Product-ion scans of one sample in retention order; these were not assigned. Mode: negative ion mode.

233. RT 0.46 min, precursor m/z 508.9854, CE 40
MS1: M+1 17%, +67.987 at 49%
(59.0126 66) (67.0576 29) (92.1169 42) (106.9217 34) (112.9847 76)
(127.0002 100) (301.7707 36) (301.8063 41)

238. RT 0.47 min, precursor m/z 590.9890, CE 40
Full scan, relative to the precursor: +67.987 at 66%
(59.0128 59) (80.8738 26) (82.0804 27) (112.9847 65) (127.0003 100)
(127.0205 26) (141.0169 51) (186.1501 25) (301.7836 50)

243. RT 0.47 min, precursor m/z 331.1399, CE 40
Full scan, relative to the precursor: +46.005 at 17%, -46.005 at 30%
(55.9941 23) (59.0128 100) (62.9321 24) (85.0785 24) (87.0076 40)
(106.9397 22) (112.9848 78) (127.0004 34) (179.8658 24) (196.9259 23)
(228.0094 25) (301.8000 66) (304.9203 27)

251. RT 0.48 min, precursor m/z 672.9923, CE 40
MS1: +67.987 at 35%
(59.0128 52) (127.0004 100) (307.7241 52) (382.3186 47) (432.2786 44)

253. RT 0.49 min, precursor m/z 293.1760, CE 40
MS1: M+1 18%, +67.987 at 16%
(71.0126 12) (136.0893 8) (138.0204 7) (177.0909 8) (192.1151 19)
(193.1590 20) (220.1455 54) (221.1540 100) (233.2782 7) (236.1053 76)
(272.7770 7) (293.1768 20)

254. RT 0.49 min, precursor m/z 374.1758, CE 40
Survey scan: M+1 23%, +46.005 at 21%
(59.0130 43) (139.0869 40) (141.0660 75) (169.0975 54) (189.0694 62)
(291.7843 40) (298.7364 43) (305.7290 38) (374.1780 100)

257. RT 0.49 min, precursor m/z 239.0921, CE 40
(57.0334 33) (83.0127 21) (87.0079 17) (111.0438 16) (130.1085 15)
(139.0750 32) (151.1118 40) (195.1022 21) (195.1377 100) (207.0420 19)
(223.0255 15) (239.0929 29)

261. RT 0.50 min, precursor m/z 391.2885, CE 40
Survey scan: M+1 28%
(57.0332 6) (59.0125 100) (71.0545 5) (87.0075 9) (199.8425 5)
(200.8446 5) (234.2964 5) (301.7783 6) (301.8118 6)

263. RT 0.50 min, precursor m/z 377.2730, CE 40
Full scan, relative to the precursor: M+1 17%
(55.9063 46) (59.0130 54) (69.0094 45) (106.8735 54) (301.8048 100)
(341.2126 63)

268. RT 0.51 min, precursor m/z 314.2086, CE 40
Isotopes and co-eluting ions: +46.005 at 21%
(67.9102 39) (87.0551 56) (98.0237 49) (129.1024 100) (188.8119 40)
(238.1924 71) (267.7514 38) (282.1823 44) (301.7746 57) (301.8062 48)
(305.7795 40) (314.2083 51)

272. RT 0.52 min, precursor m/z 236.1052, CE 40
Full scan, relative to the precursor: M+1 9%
(177.0916 39) (192.1158 23) (218.0955 8) (236.1050 100)

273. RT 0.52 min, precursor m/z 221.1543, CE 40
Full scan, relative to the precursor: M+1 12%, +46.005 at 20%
(59.0126 10) (72.0155 3) (138.9996 3) (149.0963 3) (207.1391 2)
(221.1541 100)

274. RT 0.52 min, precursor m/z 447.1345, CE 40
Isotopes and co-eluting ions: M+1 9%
(59.0126 11) (78.9581 23) (125.0781 8) (148.9999 17) (301.7751 14)
(396.0693 11) (447.1333 100)

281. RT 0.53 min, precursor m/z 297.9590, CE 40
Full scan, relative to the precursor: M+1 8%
(70.0222 4) (73.0475 5) (77.9643 100) (86.0164 7) (106.1453 5)
(184.0430 10) (227.1653 5) (246.7468 5) (297.9584 51)

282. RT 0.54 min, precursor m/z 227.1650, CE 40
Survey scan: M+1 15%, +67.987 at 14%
(57.0334 6) (58.0368 5) (73.0022 5) (110.9070 5) (183.1387 8)
(199.1329 7) (227.1652 100)

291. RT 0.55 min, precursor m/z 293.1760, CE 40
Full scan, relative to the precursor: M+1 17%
(59.0076 2) (71.0128 6) (79.9561 7) (96.9591 5) (136.0883 10)
(164.0829 3) (177.0916 8) (181.0066 3) (192.1147 15) (193.1591 30)
(205.1230 8) (220.1466 56) (221.1543 100) (221.1797 3) (236.1052 78)
(249.1859 10) (293.1768 28)

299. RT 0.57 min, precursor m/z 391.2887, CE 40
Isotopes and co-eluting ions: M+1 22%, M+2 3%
(59.0126 100) (137.9956 5) (291.9097 5) (301.7694 4) (301.8033 8)

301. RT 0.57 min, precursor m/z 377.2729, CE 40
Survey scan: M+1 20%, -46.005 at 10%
(59.9836 37) (62.0463 41) (150.0711 38) (301.7965 100)

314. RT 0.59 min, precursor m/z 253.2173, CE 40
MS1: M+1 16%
(80.8869 3) (253.2171 100)

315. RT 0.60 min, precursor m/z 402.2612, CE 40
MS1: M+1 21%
(57.0756 3) (58.9157 3) (61.9871 100) (123.1101 3) (178.9270 3)
(213.8620 3) (245.1978 3)

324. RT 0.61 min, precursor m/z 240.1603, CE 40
(191.9696 23) (196.1698 30) (240.1608 100)

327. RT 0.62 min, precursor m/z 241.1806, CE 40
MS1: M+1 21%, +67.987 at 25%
(57.9401 7) (59.0127 12) (73.8973 7) (197.1535 10) (241.1812 100)

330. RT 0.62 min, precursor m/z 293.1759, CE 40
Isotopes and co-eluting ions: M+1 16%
(61.0445 9) (112.9530 10) (129.0182 10) (136.0885 34) (151.0760 10)
(177.0923 11) (192.1150 48) (193.1590 97) (220.1468 63) (221.1541 100)
(236.1057 69) (249.1846 54) (293.1772 70)

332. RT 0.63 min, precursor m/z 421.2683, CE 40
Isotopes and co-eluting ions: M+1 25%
(75.0173 29) (214.1813 88) (240.1592 35) (240.2221 30) (240.2496 32)
(301.7912 45) (339.2659 100) (371.7938 33)

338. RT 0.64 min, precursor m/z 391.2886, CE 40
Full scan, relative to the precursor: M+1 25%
(59.0125 100) (272.8857 4) (301.7793 6) (301.8121 4) (331.2655 5)

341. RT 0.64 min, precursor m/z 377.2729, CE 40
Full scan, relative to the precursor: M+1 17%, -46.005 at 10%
(60.9864 72) (112.9999 72) (259.8116 80) (296.2352 80) (301.8062 100)

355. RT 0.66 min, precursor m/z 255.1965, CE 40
(154.9462 10) (172.9593 6) (255.1974 100)

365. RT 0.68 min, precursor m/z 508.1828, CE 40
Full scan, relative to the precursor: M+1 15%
(61.9871 100) (125.8803 12) (135.0575 13) (301.7943 37)

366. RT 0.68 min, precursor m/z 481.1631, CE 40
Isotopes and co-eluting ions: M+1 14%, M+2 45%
(71.0483 65) (206.9947 58) (301.7977 100) (354.7217 64) (383.8629 60)
(390.3465 59)

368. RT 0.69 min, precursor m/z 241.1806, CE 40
(181.1573 15) (241.1802 100)

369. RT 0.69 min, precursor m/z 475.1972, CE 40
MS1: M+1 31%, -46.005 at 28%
(149.0598 55) (254.0826 42) (301.8007 100) (334.0660 47)

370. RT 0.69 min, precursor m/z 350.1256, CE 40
(61.9870 9) (64.8945 8) (87.1056 9) (96.9590 63) (265.1473 100)
(285.0386 8) (301.7734 10) (301.8065 10) (350.1241 10)

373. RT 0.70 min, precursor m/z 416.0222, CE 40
(59.0125 100) (301.7927 24) (303.8142 19) (311.9000 21) (342.3102 18)

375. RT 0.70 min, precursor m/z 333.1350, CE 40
(333.2074 100) (333.2804 47) (523.5020 13) (677.1915 13) (1754.5588 15)

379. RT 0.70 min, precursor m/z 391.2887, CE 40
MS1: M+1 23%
(59.0125 100) (96.7795 3) (104.3592 3) (188.4326 3) (190.3121 4)
(240.3864 4) (301.7945 8) (349.1602 4)

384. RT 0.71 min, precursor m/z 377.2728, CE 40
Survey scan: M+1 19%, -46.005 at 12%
(162.9023 60) (168.1497 49) (181.8526 64) (301.8012 100)

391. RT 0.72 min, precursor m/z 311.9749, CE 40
(162.0381 18) (301.7901 31) (311.9752 100)

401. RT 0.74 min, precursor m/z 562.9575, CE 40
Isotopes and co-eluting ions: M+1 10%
(60.0163 63) (137.1085 76) (218.7569 66) (301.7885 100) (391.3550 75)
(423.9210 73)

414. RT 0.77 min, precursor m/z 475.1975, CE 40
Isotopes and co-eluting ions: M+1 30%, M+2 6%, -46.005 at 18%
(133.9351 69) (277.7526 74) (295.8924 83) (301.7857 100)

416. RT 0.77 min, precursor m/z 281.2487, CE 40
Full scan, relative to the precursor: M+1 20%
(62.9975 1) (281.2485 100)

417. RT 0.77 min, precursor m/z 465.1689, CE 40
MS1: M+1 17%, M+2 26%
(50.7077 54) (52.3682 47) (101.8218 57) (145.3792 53) (196.0890 58)
(301.7885 100) (345.7892 56)

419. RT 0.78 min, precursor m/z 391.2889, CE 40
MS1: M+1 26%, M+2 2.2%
(59.0126 100) (71.9492 4) (85.1057 4) (214.0195 4) (275.8748 4)
(277.0135 4) (301.7779 9) (331.2624 5)

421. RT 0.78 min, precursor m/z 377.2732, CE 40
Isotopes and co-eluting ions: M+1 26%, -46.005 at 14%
(53.9862 55) (56.9269 50) (258.8835 61) (301.7761 100) (346.3071 59)

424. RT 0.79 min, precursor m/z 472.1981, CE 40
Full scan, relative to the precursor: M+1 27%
(115.1124 69) (178.0742 65) (245.9491 57) (301.7885 100) (309.8383 56)
(426.0439 69) (446.9779 69)

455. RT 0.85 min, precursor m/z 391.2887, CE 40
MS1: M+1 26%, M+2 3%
(58.6457 4) (59.0127 100) (61.3981 4) (66.1553 5) (80.2007 4)
(92.3972 4) (116.4863 4) (119.8313 4) (135.9239 5) (164.7811 5)

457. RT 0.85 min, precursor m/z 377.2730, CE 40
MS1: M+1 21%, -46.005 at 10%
(53.9133 49) (101.8735 51) (140.1128 55) (271.1063 54) (301.7999 100)

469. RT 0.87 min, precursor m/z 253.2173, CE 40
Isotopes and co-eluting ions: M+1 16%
(198.1671 3) (253.2172 100)

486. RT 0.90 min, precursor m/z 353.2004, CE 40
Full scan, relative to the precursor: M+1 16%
(79.9562 9) (96.9588 64) (110.8947 7) (250.0993 7) (353.2006 100)

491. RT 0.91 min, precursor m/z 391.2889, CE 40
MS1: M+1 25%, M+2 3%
(58.0435 3) (59.0125 100) (143.8890 3) (183.1836 4) (276.0274 3)
(301.7787 5) (377.0145 4)

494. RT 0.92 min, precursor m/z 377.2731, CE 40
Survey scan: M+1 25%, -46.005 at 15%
(60.1416 57) (86.4401 44) (118.4871 49) (158.9259 46) (242.3714 54)
(301.7901 100) (347.1097 58)

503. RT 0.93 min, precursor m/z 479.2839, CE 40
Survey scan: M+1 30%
(91.1232 7) (96.9590 100) (301.7746 8) (301.8078 8) (479.2841 71)

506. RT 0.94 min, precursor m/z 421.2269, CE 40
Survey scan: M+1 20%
(51.1646 4) (60.8009 5) (80.1690 5) (80.9641 100) (87.5742 4)
(92.3923 5) (100.6397 4) (107.4495 5) (135.7175 4) (150.6091 4)
(374.1096 5) (421.2268 29)

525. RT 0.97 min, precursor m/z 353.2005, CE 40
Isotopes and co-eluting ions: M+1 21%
(96.9589 44) (98.9196 12) (129.0155 14) (277.1428 14) (301.7895 20)
(353.2024 100)

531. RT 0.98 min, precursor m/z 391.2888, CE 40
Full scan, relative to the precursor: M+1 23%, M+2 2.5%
(59.0125 100) (80.0334 4) (167.9504 4) (169.1825 4) (283.9783 4)
(296.1133 4) (301.7740 4) (301.8098 4)

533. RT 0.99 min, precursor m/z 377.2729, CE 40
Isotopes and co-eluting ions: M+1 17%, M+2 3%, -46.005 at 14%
(86.0141 66) (90.0911 53) (118.1257 65) (301.7876 100) (320.9137 66)

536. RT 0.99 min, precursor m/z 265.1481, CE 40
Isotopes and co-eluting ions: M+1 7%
(52.7866 6) (60.3676 6) (86.7550 7) (92.4962 6) (96.9589 100)
(107.2003 6) (110.0559 7) (249.4682 6) (265.1480 86)

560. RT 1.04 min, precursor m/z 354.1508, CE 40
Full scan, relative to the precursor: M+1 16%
(80.0228 8) (83.8965 9) (99.9245 100) (170.9748 9) (219.2158 9)
(222.8640 9) (301.7787 10) (301.8118 11) (354.1504 83)

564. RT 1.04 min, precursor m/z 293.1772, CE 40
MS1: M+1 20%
(58.0065 5) (94.9479 5) (96.9590 84) (136.0885 21) (192.1153 18)
(193.1588 37) (220.1460 30) (221.1542 61) (236.1051 42) (246.8295 5)
(249.1858 15) (272.1521 6) (293.1790 100)

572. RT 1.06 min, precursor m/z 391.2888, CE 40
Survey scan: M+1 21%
(59.0125 100) (83.9305 4) (86.7437 4) (169.0737 4) (304.3860 4)

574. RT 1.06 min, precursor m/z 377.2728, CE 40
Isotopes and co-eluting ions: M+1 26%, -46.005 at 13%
(136.9548 48) (259.0760 52) (301.7786 100) (332.2275 61)

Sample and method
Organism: Homo sapiens
Instrument: Thermo Q Exactive HF hybrid Orbitrap
Strain: A549
Material: A549 cells
Time: 4 days
Treatment: mock infection (DMEM only)
Study: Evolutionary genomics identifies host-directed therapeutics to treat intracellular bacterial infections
